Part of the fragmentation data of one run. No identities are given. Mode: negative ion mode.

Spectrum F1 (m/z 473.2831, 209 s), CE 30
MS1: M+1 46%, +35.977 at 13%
strong (>30%): 473.2830
medium (5-30%): 59.0138
weak (<5%): 87.0090 295.7672 325.1093

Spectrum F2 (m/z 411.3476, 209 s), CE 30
strong (>30%): 59.0141 61.1322 68.5296

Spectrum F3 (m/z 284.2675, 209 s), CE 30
strong (>30%): 284.2687
medium (5-30%): 52.9669 59.0140 87.0092 99.0453 183.0957

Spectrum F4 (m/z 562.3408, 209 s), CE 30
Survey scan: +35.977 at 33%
strong (>30%): 101.0243 146.0833 270.2513 277.1229 278.1263
medium (5-30%): 178.9288 281.2501 301.2191 302.2220 520.5768

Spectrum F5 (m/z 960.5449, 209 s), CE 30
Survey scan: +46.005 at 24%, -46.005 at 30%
strong (>30%): 281.2494
medium (5-30%): 152.9954 174.7425 242.6431 877.5745

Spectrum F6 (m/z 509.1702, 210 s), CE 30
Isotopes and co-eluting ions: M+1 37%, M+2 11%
strong (>30%): 425.0752 493.1397
medium (5-30%): 293.0720 493.0500 494.1400 509.1723
weak (<5%): 59.0139 272.0087 485.7151 496.4964

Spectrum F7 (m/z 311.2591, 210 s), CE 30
strong (>30%): 311.2603
medium (5-30%): 267.1973

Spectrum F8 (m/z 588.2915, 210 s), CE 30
strong (>30%): 281.2480 514.3741
medium (5-30%): 87.0086 288.2932 289.2967 362.2112 506.2939

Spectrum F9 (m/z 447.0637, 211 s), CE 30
strong (>30%): 57.0348 59.0140 87.0090 210.9903 225.0077 339.2692
medium (5-30%): 335.1244 355.2637 357.2805

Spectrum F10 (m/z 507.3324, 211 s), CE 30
strong (>30%): 281.2484 282.2520
medium (5-30%): 59.0139 140.0123 282.2905 413.3051
weak (<5%): 225.0082 242.0459 447.3107 451.1049

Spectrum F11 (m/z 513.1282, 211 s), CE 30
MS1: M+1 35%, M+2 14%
strong (>30%): 353.0378 495.1166
medium (5-30%): 59.0139 118.9534 288.2933 421.0986 495.3988 496.1178 497.1354

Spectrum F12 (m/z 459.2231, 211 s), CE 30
strong (>30%): 59.0137
medium (5-30%): 58.0865 61.4910 79.8457 130.6810 201.6096

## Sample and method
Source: Caenorhabditis elegans
Acquired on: Thermo Orbitrap ID-X Tribrid
Preparation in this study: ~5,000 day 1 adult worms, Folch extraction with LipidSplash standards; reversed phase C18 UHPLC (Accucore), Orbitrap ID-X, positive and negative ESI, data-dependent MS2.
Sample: genotype: wild type; method: negative mode lipidomics, C18; material: whole worms (day 1 adults); medium: NGM plates with OP50, 51 mM NaCl; time: day 1 adult
Title: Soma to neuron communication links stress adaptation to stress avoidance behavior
